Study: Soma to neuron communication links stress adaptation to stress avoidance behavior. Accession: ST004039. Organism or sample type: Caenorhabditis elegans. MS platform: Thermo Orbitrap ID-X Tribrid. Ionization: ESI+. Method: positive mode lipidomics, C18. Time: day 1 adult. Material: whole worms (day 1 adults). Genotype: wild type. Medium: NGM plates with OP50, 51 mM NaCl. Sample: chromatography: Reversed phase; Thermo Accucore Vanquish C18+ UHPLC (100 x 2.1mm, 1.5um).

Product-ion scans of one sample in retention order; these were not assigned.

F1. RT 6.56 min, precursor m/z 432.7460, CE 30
# dominant (>40%)
341.1797
# intermediate (10-40%)
119.0858	132.0680	258.9509	365.8321

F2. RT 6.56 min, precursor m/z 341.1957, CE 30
# dominant (>40%)
59.3751	81.9008	86.3318	142.7677	182.9506	235.1266

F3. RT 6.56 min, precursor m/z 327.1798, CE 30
# dominant (>40%)
50.7647	94.5689	95.6746	145.2139	313.3552

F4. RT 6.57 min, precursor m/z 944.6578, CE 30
# dominant (>40%)
184.0732
# intermediate (10-40%)
185.0763
# minor (<10%)
302.0107	304.7387	314.8100	524.3134	714.2774	827.5294

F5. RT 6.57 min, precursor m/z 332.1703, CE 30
# dominant (>40%)
50.7511	133.7170	177.9292	218.4191

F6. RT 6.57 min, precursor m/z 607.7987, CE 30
# dominant (>40%)
71.6129	127.4917	132.6942	178.9014	244.8483	424.4834

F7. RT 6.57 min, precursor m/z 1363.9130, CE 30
# dominant (>40%)
184.0734	478.4240
# intermediate (10-40%)
200.4440	301.4849

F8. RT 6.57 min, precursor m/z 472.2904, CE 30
# dominant (>40%)
56.3958	174.8151	186.7299	340.7594	350.9955

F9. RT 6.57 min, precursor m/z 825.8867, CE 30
# dominant (>40%)
184.0733
# minor (<10%)
124.9995

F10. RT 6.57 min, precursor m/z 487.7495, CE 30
# dominant (>40%)
76.7271	103.5723	115.3119	137.7853	219.8501

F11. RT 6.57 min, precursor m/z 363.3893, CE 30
# dominant (>40%)
69.5428	72.3770	77.9889	104.9616	131.5667	178.7463	266.1094

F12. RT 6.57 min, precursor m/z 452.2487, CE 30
# dominant (>40%)
53.0786	54.0762	82.9688	179.8415	222.0359
